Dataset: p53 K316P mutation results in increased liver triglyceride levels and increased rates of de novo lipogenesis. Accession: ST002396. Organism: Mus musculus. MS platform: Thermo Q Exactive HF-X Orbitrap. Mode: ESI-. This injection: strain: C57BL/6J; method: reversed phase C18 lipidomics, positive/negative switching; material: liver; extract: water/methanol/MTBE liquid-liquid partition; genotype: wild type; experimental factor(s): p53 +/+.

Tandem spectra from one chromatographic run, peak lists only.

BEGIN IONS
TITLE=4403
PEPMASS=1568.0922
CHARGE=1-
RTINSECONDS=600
152.9950 386
283.2643 999
303.2328 167
419.2568 266
437.2664 105
723.4961 205
END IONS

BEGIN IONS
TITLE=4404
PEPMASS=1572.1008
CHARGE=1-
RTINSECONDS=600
140.0115 56
152.9952 85
255.2330 78
259.2432 102
281.2491 670
283.2660 137
284.2687 50
303.2333 999
478.2921 65
764.5250 147
END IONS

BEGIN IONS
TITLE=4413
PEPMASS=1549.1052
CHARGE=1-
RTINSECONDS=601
140.0111 75
255.2334 115
259.2436 85
281.2492 615
282.2523 135
303.2334 999
304.2370 278
478.2927 64
764.5272 91
765.5320 59
END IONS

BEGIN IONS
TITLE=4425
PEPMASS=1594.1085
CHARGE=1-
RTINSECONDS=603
152.9951 403
283.2646 999
303.2337 167
419.2573 271
437.2680 100
439.2238 32
723.5009 176
END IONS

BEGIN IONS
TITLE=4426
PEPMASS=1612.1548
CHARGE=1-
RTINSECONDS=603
168.0425 39
224.0690 44
255.2333 528
279.2333 233
281.2484 81
305.2490 999
480.3105 41
768.5566 274
END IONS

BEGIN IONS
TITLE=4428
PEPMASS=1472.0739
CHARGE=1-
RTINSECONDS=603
140.0110 34
255.2332 384
279.2333 999
714.5104 101
END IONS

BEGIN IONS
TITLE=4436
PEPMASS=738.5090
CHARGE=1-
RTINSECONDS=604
60.9998 203
67.9643 79
75.0629 92
140.0107 109
255.2331 634
303.2320 999
591.7390 108
END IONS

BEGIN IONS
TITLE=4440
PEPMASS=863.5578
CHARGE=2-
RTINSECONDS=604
60.9987 859
65.1590 496
78.9950 506
213.0138 999
333.6748 582
357.5670 529
417.0831 550
469.7874 504
779.3802 656
888.0214 656
END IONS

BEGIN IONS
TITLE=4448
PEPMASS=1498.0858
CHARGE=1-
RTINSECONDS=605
255.2330 350
279.2329 999
714.5082 75
END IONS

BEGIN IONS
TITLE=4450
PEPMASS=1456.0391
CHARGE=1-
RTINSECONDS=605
140.0106 37
196.0372 31
255.2330 199
279.2330 999
281.2486 213
714.5052 39
740.5253 35
END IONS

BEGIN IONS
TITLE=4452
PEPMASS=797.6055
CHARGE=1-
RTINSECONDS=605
60.9972 101
91.8835 41
206.1381 46
214.8421 45
241.2173 452
257.1394 43
283.2628 60
288.2932 999
303.2322 97
517.3853 48
END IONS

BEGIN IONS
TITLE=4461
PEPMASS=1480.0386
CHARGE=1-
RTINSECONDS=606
140.0108 66
196.0376 44
214.9449 52
214.9708 106
255.2334 322
279.2334 999
280.2358 83
281.2489 282
303.2331 348
714.5110 44
END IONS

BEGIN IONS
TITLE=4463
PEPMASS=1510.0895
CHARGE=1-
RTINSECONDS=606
140.0110 32
215.1457 66
255.2332 370
279.2335 999
714.5084 90
END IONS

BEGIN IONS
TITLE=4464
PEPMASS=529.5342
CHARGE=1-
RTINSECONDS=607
215.1421 163
223.2066 316
240.2335 194
241.2177 142
244.2664 301
266.2494 999
270.2824 138
282.2436 117
499.5236 92
529.5355 263
END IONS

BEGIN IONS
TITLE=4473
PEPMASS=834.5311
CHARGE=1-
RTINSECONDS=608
61.0009 95
78.9580 342
152.9953 526
182.0006 45
283.2648 999
302.2345 73
327.2328 66
419.2580 176
703.0421 55
767.5272 49
END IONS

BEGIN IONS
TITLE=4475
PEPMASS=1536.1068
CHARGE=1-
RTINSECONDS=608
140.0108 47
255.2339 40
279.2329 999
281.2486 377
303.2329 40
740.5242 91
END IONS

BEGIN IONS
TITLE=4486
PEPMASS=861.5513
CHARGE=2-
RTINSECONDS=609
152.9949 259
223.0015 85
241.0117 605
259.0222 64
279.2331 943
283.2640 948
302.1918 95
419.2569 212
581.3079 76
861.5540 999
END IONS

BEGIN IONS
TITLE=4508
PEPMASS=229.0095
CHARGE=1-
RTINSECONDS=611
229.0094 999
END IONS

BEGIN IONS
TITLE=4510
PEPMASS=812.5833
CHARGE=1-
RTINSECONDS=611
61.0010 342
78.9581 655
152.9947 977
283.2652 929
284.2679 999
285.2697 286
303.2331 997
304.2364 182
420.2585 184
784.1745 155
END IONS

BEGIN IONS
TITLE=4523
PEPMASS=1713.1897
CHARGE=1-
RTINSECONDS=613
168.0423 102
224.0695 71
229.1969 48
283.2673 999
284.2723 148
327.2331 823
328.2362 157
508.3414 155
818.5718 277
819.5733 176
END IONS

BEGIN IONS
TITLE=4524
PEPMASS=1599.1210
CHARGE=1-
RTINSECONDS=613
255.2333 599
257.2282 195
281.2489 171
283.2637 999
284.2678 196
301.2168 906
303.2332 277
329.2477 510
764.5184 191
765.5306 175
END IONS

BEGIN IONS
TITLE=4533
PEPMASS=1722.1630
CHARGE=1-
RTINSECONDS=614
152.9951 235
223.0004 162
241.0117 561
283.2643 999
284.2686 200
305.2487 659
306.2523 136
419.2580 174
887.5654 713
888.5696 515
END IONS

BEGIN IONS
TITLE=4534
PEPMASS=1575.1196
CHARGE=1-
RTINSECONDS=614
140.0108 74
255.2327 306
279.2328 999
280.2360 214
281.2486 417
282.2510 87
305.2487 558
306.2518 127
740.5223 106
741.5239 97
END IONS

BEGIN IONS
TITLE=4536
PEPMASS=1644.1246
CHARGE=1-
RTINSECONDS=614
152.9950 395
283.2643 999
303.2326 146
419.2572 259
437.2668 94
439.2271 32
723.4970 167
810.5272 38
END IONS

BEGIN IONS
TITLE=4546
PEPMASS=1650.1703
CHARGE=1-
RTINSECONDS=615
168.0425 74
269.2487 400
279.2330 999
283.2676 438
302.1832 48
327.2327 362
508.3402 63
713.1287 50
756.5571 208
818.5734 174
END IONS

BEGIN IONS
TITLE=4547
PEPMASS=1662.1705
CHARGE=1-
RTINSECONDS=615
168.0425 104
255.2333 129
277.2171 724
279.2339 97
283.2659 999
305.2488 252
327.2334 512
508.3402 167
768.5584 221
818.5685 272
END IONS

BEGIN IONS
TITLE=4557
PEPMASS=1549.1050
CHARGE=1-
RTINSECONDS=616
140.0112 43
196.0376 30
255.2329 404
256.2366 74
279.2332 999
280.2366 244
452.2801 32
714.5055 58
715.5115 30
END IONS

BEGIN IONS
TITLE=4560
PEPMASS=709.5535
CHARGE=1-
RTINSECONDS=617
60.9978 51
78.9582 35
140.0111 38
241.2174 380
288.2929 999
302.1923 33
END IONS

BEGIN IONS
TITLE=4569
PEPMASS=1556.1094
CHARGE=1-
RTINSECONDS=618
140.0108 36
196.0385 34
239.2384 32
259.2432 79
302.1909 51
303.2333 999
418.2701 61
436.2839 170
722.5157 171
END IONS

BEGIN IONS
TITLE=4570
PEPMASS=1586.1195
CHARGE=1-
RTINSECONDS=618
140.0109 45
196.0369 61
259.2436 82
269.2489 707
302.2331 36
303.2329 999
466.2946 66
752.5248 145
END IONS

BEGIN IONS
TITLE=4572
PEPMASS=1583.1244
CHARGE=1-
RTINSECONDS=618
196.0375 100
283.2651 173
303.2327 999
304.2373 197
329.2485 818
330.2510 243
436.2839 160
462.2968 163
748.5267 180
749.5325 128
END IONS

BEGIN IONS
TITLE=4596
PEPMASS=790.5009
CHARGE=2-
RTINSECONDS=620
60.9967 385
140.0113 291
281.2476 430
283.2646 776
303.2322 999
327.2330 758
329.2494 340
473.7959 201
542.5394 182
806.7595 194
END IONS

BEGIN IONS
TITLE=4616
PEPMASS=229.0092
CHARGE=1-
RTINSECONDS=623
229.0091 999
END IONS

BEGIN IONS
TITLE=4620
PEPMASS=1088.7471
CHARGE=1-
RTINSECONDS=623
143.1181 911
155.0818 999
157.0195 421
186.1243 809
197.1296 960
389.8978 419
749.7233 435
893.6165 610
1070.3157 497
1088.7346 508
END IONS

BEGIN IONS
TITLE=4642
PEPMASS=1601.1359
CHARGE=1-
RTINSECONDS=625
140.0105 139
196.0376 87
229.1957 71
283.2679 999
284.2735 193
327.2330 777
328.2361 188
480.3123 126
790.5370 149
791.5433 95
END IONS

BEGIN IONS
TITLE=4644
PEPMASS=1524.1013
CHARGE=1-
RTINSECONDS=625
140.0108 102
196.0370 83
229.1951 40
283.2673 999
302.1919 156
327.2327 711
480.3066 139
790.5460 194
942.7249 43
1081.9596 43
END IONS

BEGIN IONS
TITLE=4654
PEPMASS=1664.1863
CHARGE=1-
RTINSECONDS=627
224.0689 49
259.2439 84
283.2644 665
303.2329 999
508.3383 75
794.5707 285
END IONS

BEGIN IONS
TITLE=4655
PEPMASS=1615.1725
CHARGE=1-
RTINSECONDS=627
255.2330 464
256.2361 81
281.2487 999
282.2526 228
283.2643 506
303.2333 629
304.2370 169
744.5566 131
794.5740 136
795.5760 98
END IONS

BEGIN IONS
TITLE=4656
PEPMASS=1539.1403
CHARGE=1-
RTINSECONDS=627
255.2328 999
256.2365 238
269.2491 58
279.2328 160
281.2487 575
282.2524 160
718.5398 81
719.5396 57
744.5524 68
745.5589 60
END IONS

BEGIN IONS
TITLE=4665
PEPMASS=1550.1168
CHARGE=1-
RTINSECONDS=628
140.0107 105
196.0375 75
229.1970 50
277.2182 38
283.2350 58
283.2678 999
327.2328 739
480.3118 94
790.3909 33
790.5397 180
END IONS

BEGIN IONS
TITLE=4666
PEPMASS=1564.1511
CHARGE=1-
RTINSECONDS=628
255.2332 423
281.2489 999
480.3087 34
744.5571 186
END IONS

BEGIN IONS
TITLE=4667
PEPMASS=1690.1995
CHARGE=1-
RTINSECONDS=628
168.0424 70
259.2434 77
283.2644 707
303.2335 999
309.2800 212
329.2488 413
508.3392 67
713.0060 76
794.5721 237
820.5865 200
END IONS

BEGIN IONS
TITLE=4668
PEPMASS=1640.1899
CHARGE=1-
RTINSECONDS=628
255.2327 146
279.2335 120
281.2490 999
283.2650 372
303.2337 429
309.2809 63
329.2500 137
744.5500 71
770.5715 106
794.5695 85
END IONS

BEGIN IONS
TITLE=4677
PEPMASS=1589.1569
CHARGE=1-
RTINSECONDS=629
255.2330 999
256.2364 207
283.2645 342
284.2686 66
303.2330 461
304.2361 130
718.5408 121
719.5447 93
794.5720 89
795.5761 87
END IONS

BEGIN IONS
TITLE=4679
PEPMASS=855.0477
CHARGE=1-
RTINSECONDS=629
61.0086 223
113.9729 77
233.9824 97
259.2444 109
283.2646 578
302.1865 152
303.2329 999
345.9298 93
711.1776 109
END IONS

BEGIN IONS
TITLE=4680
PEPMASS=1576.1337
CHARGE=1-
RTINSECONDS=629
140.0110 160
196.0380 84
255.2329 624
283.2671 706
302.1871 101
303.2325 268
309.2775 91
327.2331 550
331.2642 999
766.5415 231
END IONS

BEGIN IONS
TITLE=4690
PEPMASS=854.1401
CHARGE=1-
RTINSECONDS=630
61.0017 208
168.0423 119
194.8938 96
259.2419 128
283.2637 799
303.2327 999
END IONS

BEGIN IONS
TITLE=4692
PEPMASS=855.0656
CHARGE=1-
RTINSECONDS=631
60.9979 130
78.9581 89
224.0693 127
283.2643 651
284.2709 75
302.2348 139
303.2330 999
304.2356 124
709.1613 81
794.5737 79
END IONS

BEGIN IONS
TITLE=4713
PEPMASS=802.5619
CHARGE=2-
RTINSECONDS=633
58.3492 65
61.0016 157
78.9581 124
168.0424 122
255.2322 411
279.2328 999
461.9720 73
542.5695 71
704.3073 86
739.0985 74
END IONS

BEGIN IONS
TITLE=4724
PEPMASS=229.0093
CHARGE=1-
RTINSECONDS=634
229.0091 999
END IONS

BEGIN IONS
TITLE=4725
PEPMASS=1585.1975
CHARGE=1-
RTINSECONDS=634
144.9553 56
168.0424 568
212.5522 53
279.2389 50
283.2657 99
303.2324 167
320.9772 54
327.3123 58
715.5776 999
794.5702 62
END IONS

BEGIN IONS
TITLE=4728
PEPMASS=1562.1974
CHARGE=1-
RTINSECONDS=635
168.0422 838
169.0467 35
255.2336 73
279.2328 340
280.2364 68
283.2650 131
711.4412 72
715.5766 999
716.5797 666
771.5651 36
END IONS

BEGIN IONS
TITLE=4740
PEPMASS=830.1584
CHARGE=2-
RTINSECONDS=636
279.2331 999
283.2643 353
770.5708 195
END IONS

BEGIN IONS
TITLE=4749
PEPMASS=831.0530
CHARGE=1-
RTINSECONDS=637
61.0029 100
78.9577 46
87.0766 54
141.9147 62
191.0598 57
279.2328 999
283.2651 380
705.7284 54
END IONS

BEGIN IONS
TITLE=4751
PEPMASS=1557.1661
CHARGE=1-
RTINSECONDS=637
168.0421 40
279.2329 999
280.2365 220
283.2642 429
284.2672 93
770.5718 60
771.5756 50
END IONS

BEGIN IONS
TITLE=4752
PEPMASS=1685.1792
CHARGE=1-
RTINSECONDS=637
158.9168 125
161.1849 115
279.2327 999
280.2357 166
283.2640 385
302.1897 520
713.3726 135
1065.7537 127
1379.7473 155
1430.7756 133
END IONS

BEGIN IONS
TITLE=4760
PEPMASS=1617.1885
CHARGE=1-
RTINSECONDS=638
279.2330 999
280.2365 188
283.2643 413
284.2674 78
770.5717 120
771.5704 87
END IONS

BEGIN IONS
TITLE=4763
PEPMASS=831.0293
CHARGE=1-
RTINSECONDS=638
61.0020 170
279.2329 999
280.2347 97
283.2633 389
330.8702 66
END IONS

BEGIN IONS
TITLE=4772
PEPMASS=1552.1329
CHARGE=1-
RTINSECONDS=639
140.0117 71
196.0377 46
205.1963 32
259.2427 88
283.2643 679
303.2329 999
480.3073 70
766.5399 173
END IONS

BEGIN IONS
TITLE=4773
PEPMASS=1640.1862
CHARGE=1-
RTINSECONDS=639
168.0427 83
224.0690 48
279.2329 999
283.2647 711
303.2330 579
508.3421 75
630.6464 36
703.2994 39
770.5755 180
794.5710 136
END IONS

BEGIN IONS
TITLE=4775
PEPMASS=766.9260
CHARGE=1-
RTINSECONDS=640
61.0078 127
78.9575 67
127.1498 65
196.0362 87
259.2433 96
283.2638 816
302.2362 282
303.2327 999
711.3280 99
END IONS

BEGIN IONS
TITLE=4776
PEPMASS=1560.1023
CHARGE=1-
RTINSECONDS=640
140.0105 94
196.0375 74
259.2440 71
283.2645 720
303.2328 999
309.2807 214
329.2488 346
480.3068 81
766.5409 80
792.5574 73
END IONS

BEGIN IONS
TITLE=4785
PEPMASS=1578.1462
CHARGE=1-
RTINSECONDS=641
140.0110 110
196.0372 77
283.2646 999
284.2687 167
303.2328 988
304.2364 275
309.2808 130
329.2489 354
480.3089 102
792.5565 100
END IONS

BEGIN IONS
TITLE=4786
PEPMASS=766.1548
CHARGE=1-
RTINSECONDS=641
140.0109 133
195.1923 60
217.1618 270
272.8205 67
283.2638 717
303.2331 999
467.7484 63
480.3158 67
503.9673 64
END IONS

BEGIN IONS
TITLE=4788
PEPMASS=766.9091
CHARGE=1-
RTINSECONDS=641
60.9971 68
61.0002 85
78.9581 96
140.0110 57
196.0395 63
259.2419 82
283.2643 808
303.2325 999
304.2325 57
328.1311 54
END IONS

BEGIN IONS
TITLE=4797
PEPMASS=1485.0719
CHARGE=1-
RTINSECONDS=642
140.0111 86
196.0377 80
255.2328 491
256.2365 108
281.2484 999
282.2516 264
283.2643 579
284.2674 164
303.2328 779
304.2371 230
END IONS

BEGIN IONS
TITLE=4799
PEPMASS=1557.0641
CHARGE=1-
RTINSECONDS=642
140.0107 86
259.2428 67
283.2642 701
284.2678 226
303.2329 999
304.2365 317
305.2398 57
480.3099 62
766.5422 89
767.5443 96
END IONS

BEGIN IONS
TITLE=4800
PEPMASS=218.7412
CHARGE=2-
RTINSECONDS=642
55.2080 459
56.1470 380
60.6520 478
63.4319 414
170.9861 500
198.9818 999
199.0002 610
END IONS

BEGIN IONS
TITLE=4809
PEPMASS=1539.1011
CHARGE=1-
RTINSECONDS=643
140.0109 124
214.9451 384
283.2642 784
284.2676 693
285.2711 288
286.2718 107
303.2324 999
304.2362 982
305.2392 455
306.2427 134
END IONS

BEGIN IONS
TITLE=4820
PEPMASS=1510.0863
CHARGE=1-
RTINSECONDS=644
196.0377 86
255.2330 244
279.2330 338
281.2490 730
283.2643 826
303.2330 999
307.2640 574
480.3085 90
742.5393 106
766.5353 121
END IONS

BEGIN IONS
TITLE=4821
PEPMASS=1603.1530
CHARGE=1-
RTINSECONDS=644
140.0109 59
196.0371 50
259.2429 61
283.2643 734
284.2674 139
303.2330 999
304.2364 260
480.3095 69
766.5411 100
767.5413 68
END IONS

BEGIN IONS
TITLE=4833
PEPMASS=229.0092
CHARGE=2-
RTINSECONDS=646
229.0091 999
230.0125 24
END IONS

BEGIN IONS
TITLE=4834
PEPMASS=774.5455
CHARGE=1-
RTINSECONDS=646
61.0072 165
61.0106 310
78.9578 342
131.9119 132
283.2403 661
327.2331 999
464.3162 346
END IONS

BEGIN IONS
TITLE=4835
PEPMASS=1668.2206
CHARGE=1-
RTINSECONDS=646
168.0420 37
224.0687 42
279.2320 50
283.2642 520
302.1900 57
305.2487 999
508.3409 42
796.5850 188
END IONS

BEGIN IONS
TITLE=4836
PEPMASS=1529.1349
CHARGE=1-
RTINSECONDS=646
255.2327 141
279.2330 999
280.2369 221
281.2485 279
282.2527 74
283.2646 430
284.2680 87
307.2648 161
742.5383 86
743.5411 72
END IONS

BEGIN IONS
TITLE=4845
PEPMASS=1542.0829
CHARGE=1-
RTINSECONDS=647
140.0108 152
196.0380 166
279.2337 680
283.2669 836
303.2326 999
304.2360 114
327.2337 579
464.3174 110
766.5302 141
774.5382 121
END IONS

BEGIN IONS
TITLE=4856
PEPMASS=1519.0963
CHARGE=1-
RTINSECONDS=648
140.0111 120
196.0374 117
279.2329 999
280.2366 286
283.2683 434
284.2678 102
303.2313 135
327.2324 331
331.2668 145
464.3141 100
END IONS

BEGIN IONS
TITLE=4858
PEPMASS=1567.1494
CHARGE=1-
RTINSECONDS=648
140.0109 33
279.2329 999
280.2363 196
283.2643 348
284.2661 96
303.2332 35
742.5447 58
743.5472 50
END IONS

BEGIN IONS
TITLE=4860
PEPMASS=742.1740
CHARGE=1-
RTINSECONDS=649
60.9993 59
165.1206 31
196.0365 40
279.2332 999
283.2647 357
295.1382 32
END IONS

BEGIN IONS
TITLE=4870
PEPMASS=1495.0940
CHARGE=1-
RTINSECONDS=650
196.0374 69
279.2331 999
280.2360 228
283.2643 361
284.2683 104
331.2643 806
332.2677 254
436.2837 87
750.5444 62
751.5454 73
END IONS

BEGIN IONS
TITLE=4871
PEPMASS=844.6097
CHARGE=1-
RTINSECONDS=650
78.9578 63
85.8873 47
117.9935 49
144.8666 49
279.2332 999
297.2793 337
319.9474 54
437.2475 51
588.2454 50
END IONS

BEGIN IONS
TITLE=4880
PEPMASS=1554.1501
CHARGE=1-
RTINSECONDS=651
140.0115 41
196.0376 30
279.2334 999
283.2649 411
742.5410 88
END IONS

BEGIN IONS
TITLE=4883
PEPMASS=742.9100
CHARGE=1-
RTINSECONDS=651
61.0028 63
140.0109 47
196.0375 39
279.1993 49
279.2338 999
280.2361 54
283.2656 375
END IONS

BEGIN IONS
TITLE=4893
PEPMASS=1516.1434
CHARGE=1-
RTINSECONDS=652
279.2334 999
283.2644 384
302.2399 52
331.2656 94
742.5391 99
END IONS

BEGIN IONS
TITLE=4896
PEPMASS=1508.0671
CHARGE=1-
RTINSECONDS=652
140.0106 47
279.2330 999
283.2643 388
742.5356 107
END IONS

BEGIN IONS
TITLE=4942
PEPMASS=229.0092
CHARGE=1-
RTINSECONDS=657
229.0091 999
END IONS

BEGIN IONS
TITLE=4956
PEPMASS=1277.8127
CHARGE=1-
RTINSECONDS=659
89.1015 102
116.0342 123
154.0504 162
158.0455 211
246.9545 113
302.1906 263
306.0830 999
END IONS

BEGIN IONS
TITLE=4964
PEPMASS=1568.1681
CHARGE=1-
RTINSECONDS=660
140.0110 50
196.0370 46
279.2331 31
283.2644 550
297.2795 48
303.2340 134
304.2366 53
305.2486 999
480.3092 32
768.5555 132
END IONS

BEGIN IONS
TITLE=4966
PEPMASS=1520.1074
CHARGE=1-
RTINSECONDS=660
140.0108 113
196.0374 88
259.2431 56
283.2649 466
302.2434 72
303.2328 863
305.2485 999
464.3154 120
750.5436 126
768.5511 107
END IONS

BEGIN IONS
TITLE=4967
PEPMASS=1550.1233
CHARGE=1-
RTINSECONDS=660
140.0110 64
196.0377 78
259.2439 78
283.2643 279
297.2793 299
303.2330 999
305.2490 535
464.3136 74
750.5450 86
768.5516 61
END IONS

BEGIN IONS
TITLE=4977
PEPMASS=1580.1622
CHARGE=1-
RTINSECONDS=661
113.8806 146
279.2328 253
283.2639 699
290.4289 146
297.2808 732
303.2328 999
305.2487 965
329.2502 145
707.2949 235
780.5535 149
END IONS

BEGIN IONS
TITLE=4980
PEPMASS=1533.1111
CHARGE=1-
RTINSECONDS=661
140.0112 65
196.0383 78
259.2432 81
297.2799 371
298.2838 61
303.2336 999
304.2368 304
446.3102 34
464.3153 95
781.5554 64
END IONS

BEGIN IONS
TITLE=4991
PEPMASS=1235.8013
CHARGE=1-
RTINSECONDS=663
87.0077 499
109.0291 60
113.0235 102
126.0544 130
138.0549 76
142.0497 132
290.0886 999
529.7886 68
681.6932 61
1089.1859 65
END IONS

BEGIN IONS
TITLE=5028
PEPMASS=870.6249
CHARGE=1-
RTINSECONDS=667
60.9999 113
97.0616 50
142.9940 56
168.0422 77
196.8654 48
297.2811 423
305.2491 999
326.8690 62
729.5657 55
END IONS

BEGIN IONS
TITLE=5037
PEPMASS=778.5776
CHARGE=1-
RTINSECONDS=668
61.0095 172
63.0666 82
77.0439 83
78.9581 126
255.2333 171
285.2596 108
329.2479 999
387.7400 90
466.3332 136
712.4924 153
END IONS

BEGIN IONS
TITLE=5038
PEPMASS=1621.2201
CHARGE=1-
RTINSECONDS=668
168.0427 44
255.2332 125
281.2487 999
282.2520 196
283.2645 380
284.2680 96
309.2801 134
772.5867 146
773.5878 96
END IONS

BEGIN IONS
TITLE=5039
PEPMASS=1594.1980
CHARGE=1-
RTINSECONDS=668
168.0431 69
255.2332 964
279.2335 331
281.2137 65
281.2488 999
283.2645 926
297.2803 128
309.2815 99
746.5701 185
772.5913 225
END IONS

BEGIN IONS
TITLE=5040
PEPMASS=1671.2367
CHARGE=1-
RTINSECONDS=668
281.2491 999
282.2514 191
283.2643 417
303.2329 614
304.2361 184
309.2816 153
311.2961 486
772.5859 129
822.6071 144
823.6045 138
END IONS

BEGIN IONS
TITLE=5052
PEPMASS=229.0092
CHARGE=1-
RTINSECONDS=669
229.0094 999
END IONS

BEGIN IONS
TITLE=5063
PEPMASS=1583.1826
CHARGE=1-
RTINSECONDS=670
140.0110 67
196.0376 46
283.2645 658
284.2664 139
303.2325 67
331.2644 999
332.2669 271
480.3103 52
794.5704 91
795.5694 64
END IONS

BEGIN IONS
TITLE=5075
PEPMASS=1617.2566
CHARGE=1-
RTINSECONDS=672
168.0426 711
281.2508 245
283.2638 134
302.2363 173
662.4140 43
713.2193 63
769.6241 999
795.6320 141
1169.6874 48
1307.5427 45
END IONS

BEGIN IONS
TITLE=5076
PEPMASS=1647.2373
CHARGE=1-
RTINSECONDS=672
168.0426 163
279.2318 111
281.2487 999
282.2525 187
283.2641 700
284.2669 124
307.2637 768
308.2676 212
798.6002 108
799.6002 127
END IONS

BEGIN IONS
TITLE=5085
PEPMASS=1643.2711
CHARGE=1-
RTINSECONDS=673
116.5244 43
122.8878 39
168.0425 743
281.2486 201
283.2638 125
297.5486 49
743.6074 56
769.6226 192
772.5876 61
795.6402 999
END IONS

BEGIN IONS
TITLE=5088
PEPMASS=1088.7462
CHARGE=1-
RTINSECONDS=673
101.0703 299
143.1174 747
155.0819 590
186.1233 617
197.1286 999
256.2042 466
257.1601 291
508.3517 285
704.6691 349
1088.7450 584
END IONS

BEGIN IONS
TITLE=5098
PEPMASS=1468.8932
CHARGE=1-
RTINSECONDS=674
101.0235 169
113.0236 141
116.0343 145
143.0343 105
158.0455 264
262.0945 124
302.2328 102
306.0834 999
1161.7891 137
1468.8881 323
END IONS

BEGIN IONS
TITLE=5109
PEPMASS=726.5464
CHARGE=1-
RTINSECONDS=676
61.0088 78
61.0123 138
78.9580 102
87.9202 65
243.8454 75
279.2327 999
338.2274 78
713.0267 108
713.1484 106
END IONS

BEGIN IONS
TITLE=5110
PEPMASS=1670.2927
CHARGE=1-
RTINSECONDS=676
168.0424 982
279.2336 300
280.2368 69
307.2642 54
311.2968 129
712.5673 74
795.6403 999
796.4843 61
796.6432 822
798.6088 61
END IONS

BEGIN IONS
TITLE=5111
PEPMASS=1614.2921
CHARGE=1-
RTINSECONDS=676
168.0426 999
218.3620 50
489.8480 50
743.6096 673
769.6170 413
795.6394 679
1329.5525 56
END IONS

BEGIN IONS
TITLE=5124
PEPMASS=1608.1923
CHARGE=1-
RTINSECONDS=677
140.0106 53
168.0427 50
283.2630 55
302.1889 87
303.2328 999
311.2960 688
331.2635 68
508.3457 61
711.9072 48
794.5746 206
END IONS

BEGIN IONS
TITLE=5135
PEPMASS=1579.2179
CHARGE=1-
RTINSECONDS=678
140.0110 75
196.0375 45
259.2438 97
283.2653 62
303.1953 73
303.2330 999
311.2958 660
508.3433 65
736.3040 42
794.5707 194
END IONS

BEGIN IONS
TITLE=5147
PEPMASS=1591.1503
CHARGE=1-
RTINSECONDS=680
140.0117 65
165.7762 43
168.0430 44
303.2334 999
304.2362 212
311.2954 591
312.3008 186
412.8873 47
508.3390 70
794.5734 98
END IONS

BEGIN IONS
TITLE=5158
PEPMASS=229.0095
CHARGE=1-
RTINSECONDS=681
229.0091 999
END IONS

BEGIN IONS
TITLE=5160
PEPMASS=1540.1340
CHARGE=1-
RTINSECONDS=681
158.8281 72
196.0380 130
281.2491 999
283.2644 416
302.2400 128
303.2333 816
309.2803 113
311.2961 539
744.5602 127
794.5720 103
END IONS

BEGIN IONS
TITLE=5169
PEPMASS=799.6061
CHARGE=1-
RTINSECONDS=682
60.9491 90
61.0035 119
78.9580 151
168.0420 114
279.2325 999
279.2629 105
280.2361 631
311.2959 310
312.2993 272
740.2140 94
END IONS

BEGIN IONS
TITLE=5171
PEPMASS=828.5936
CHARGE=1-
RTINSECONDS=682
61.0050 584
78.9574 511
281.2474 478
283.2429 559
307.2636 360
327.2315 999
518.3568 403
END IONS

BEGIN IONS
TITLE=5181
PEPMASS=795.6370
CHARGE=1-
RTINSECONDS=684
61.0037 169
78.9578 877
140.0106 195
168.0418 487
259.2433 157
303.2327 999
304.2368 902
311.2953 854
312.2989 574
795.6368 125
END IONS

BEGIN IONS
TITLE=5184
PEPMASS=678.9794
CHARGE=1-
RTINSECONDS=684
59.0571 46
61.0012 88
66.0948 32
122.9326 32
166.9917 999
314.9873 212
369.2435 37
678.9846 175
END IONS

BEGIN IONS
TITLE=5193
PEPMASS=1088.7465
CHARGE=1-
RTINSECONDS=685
101.0709 128
143.1180 146
155.0819 253
186.1244 153
197.1291 382
214.8496 999
256.2014 149
782.5075 114
893.6258 223
1088.7395 250
END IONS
